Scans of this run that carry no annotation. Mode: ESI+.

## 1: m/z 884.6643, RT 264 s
325.9594 = 8
368.1200 = 20
394.9910 = 8
395.1783 = 9
412.2851 = 10
414.1130 = 12
430.0713 = 25
431.1621 = 11
676.4379 = 20
704.3574 = 15
723.2675 = 9
738.3582 = 100
738.5527 = 12
739.3450 = 48
739.6094 = 11
761.0533 = 8
782.3432 = 24
783.4452 = 12
784.3294 = 8
824.3801 = 10
824.6025 = 8
837.1349 = 12
839.4045 = 17
866.4015 = 57
866.6111 = 19
867.4337 = 35
868.3578 = 20
868.5611 = 9

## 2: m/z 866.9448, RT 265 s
396.1651 = 20
412.0760 = 14
414.1617 = 33
415.0912 = 15
448.0531 = 8
510.5218 = 7
517.7673 = 9
558.1469 = 8
571.0217 = 7
575.2999 = 8
576.2162 = 10
579.9904 = 8
587.6876 = 6
592.8370 = 6
704.3398 = 33
705.3428 = 15
706.3949 = 11
719.2407 = 6
720.3475 = 27
721.3548 = 32
722.2980 = 100
722.4850 = 46
723.3723 = 49
723.5674 = 6
837.5899 = 7
848.5068 = 13
849.3342 = 7
850.4478 = 8

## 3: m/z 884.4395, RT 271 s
396.1114 = 2
412.0757 = 2
413.1604 = 2
414.1812 = 9
415.1360 = 6
416.1223 = 1
720.4379 = 3
721.4299 = 4
722.3749 = 15
722.5479 = 2
723.3530 = 8
724.3940 = 2
736.4165 = 3
736.6470 = 2
737.3685 = 3
738.3824 = 18
738.6132 = 2
739.3936 = 8
740.3734 = 15
740.5923 = 2
837.3773 = 2
838.4659 = 2
864.4799 = 2
866.4822 = 4
867.4261 = 3
882.4872 = 100
882.6973 = 15
884.4280 = 45

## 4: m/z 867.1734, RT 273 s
394.1202 = 2
394.2981 = 1
396.1758 = 4
412.1812 = 16
413.1833 = 10
414.1842 = 25
415.0844 = 4
415.2567 = 2
443.1524 = 1
574.1543 = 1
576.2739 = 3
577.2318 = 2
720.4543 = 39
720.6357 = 10
721.4551 = 33
722.4083 = 100
722.6124 = 14
723.4063 = 48
850.5079 = 9
851.4474 = 3
864.4940 = 2
864.6849 = 2
865.6014 = 3

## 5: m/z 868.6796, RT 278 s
396.1194 = 3
398.1245 = 2
399.0625 = 1
414.1671 = 36
415.1259 = 11
415.2626 = 2
416.1097 = 1
576.2412 = 2
577.2557 = 2
578.3294 = 1
722.4247 = 100
722.6355 = 10
723.3847 = 68
724.3979 = 21
725.4425 = 4
850.4465 = 2
866.5331 = 22
866.7170 = 8

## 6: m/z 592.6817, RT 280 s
247.1469 = 7
260.0039 = 11
273.1071 = 9
312.0579 = 6
314.0294 = 5
328.2406 = 5
340.1206 = 6
354.2325 = 5
368.0640 = 42
369.1293 = 40
382.1220 = 34
383.1917 = 16
384.0280 = 20
384.1691 = 5
396.1669 = 20
397.1200 = 20
398.0367 = 5
412.0603 = 24
414.1718 = 34
415.1834 = 10
512.3657 = 6
516.6791 = 5
560.2052 = 19
561.2971 = 18
574.2319 = 100
575.1617 = 63
575.2704 = 8
576.2025 = 14

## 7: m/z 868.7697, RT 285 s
368.1782 = 3
378.1509 = 11
381.1764 = 6
396.1551 = 8
398.1656 = 6
412.1425 = 4
413.2057 = 3
414.0794 = 24
414.2630 = 8
415.0966 = 8
416.1334 = 4
416.3419 = 3
576.1630 = 8
706.3399 = 4
708.2744 = 3
721.4238 = 9
722.3876 = 100
723.3659 = 83
723.5685 = 12
724.0734 = 4
724.4225 = 37
725.5380 = 4
837.4318 = 3
850.4480 = 27
851.4579 = 14
852.4745 = 11
866.5026 = 17
868.7719 = 4

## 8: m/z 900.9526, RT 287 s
260.1097 = 9
368.1888 = 6
369.1737 = 6
382.1144 = 13
383.1826 = 8
384.1743 = 5
396.1517 = 24
397.1754 = 13
412.1113 = 16
413.1679 = 7
480.1039 = 27
481.1884 = 9
540.2231 = 59
541.2057 = 21
542.2690 = 11
720.2458 = 5
721.3738 = 5
738.2776 = 5
754.3336 = 5
854.5036 = 7
855.4742 = 6
867.4629 = 7
868.4260 = 26
869.4429 = 15
870.3378 = 5
882.4547 = 100
883.4454 = 68
884.4191 = 20

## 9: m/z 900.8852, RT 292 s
368.1831 = 7
382.0351 = 12
384.1054 = 9
394.1521 = 10
396.0858 = 53
396.2945 = 8
397.1070 = 21
412.1687 = 13
431.8192 = 7
432.1900 = 24
433.1812 = 16
480.2313 = 9
481.1983 = 8
484.9597 = 7
540.2439 = 57
541.2203 = 20
542.0236 = 8
720.3162 = 23
722.0219 = 11
736.4284 = 8
738.3638 = 8
856.3970 = 10
880.9029 = 9
882.0905 = 8
882.4186 = 100
882.7192 = 21
883.4249 = 68
884.3900 = 29

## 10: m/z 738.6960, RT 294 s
340.0183 = 25
384.2359 = 25
396.1534 = 81
396.9985 = 17
397.1931 = 26
412.0533 = 14
414.1661 = 43
415.1155 = 28
439.8674 = 18
479.9905 = 18
500.0222 = 12
558.2147 = 29
559.8722 = 33
560.2115 = 17
648.1784 = 14
680.4335 = 15
691.2391 = 26
691.4954 = 12
693.3354 = 16
702.3036 = 25
703.2701 = 33
704.2490 = 22
708.3344 = 24
709.0563 = 20
720.3874 = 100
720.6819 = 21
721.3651 = 17
722.2490 = 27

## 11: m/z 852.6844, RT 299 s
366.2844 = 1
380.1934 = 2
381.1753 = 1
398.1683 = 28
399.1897 = 12
400.1664 = 3
560.2833 = 1
561.3320 = 2
706.4627 = 100
706.6985 = 7
707.3985 = 70
707.7279 = 2
708.4073 = 21
709.4454 = 4
850.7174 = 4

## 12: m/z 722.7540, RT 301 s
365.9977 = 5
366.3102 = 2
378.2100 = 3
380.1181 = 4
396.0305 = 5
398.1802 = 34
399.0884 = 13
412.1114 = 5
414.8652 = 2
422.0842 = 4
477.9281 = 2
560.2357 = 100
560.6655 = 10
561.2649 = 60
562.2242 = 11
562.4744 = 3
576.2972 = 5
577.1327 = 4
579.0219 = 3
598.9279 = 4
632.2429 = 3
640.5212 = 4
686.2420 = 3
703.1782 = 3
704.2335 = 5
704.4584 = 4
705.4756 = 8
706.3426 = 4

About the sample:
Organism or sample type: Fungi
MS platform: amaZon X
Preparation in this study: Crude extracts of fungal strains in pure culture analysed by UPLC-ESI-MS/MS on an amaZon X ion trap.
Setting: root endosphere isolate
Method: UPLC-ESI-MS/MS, amaZon X
Material: crude extract of pure fungal culture
Title: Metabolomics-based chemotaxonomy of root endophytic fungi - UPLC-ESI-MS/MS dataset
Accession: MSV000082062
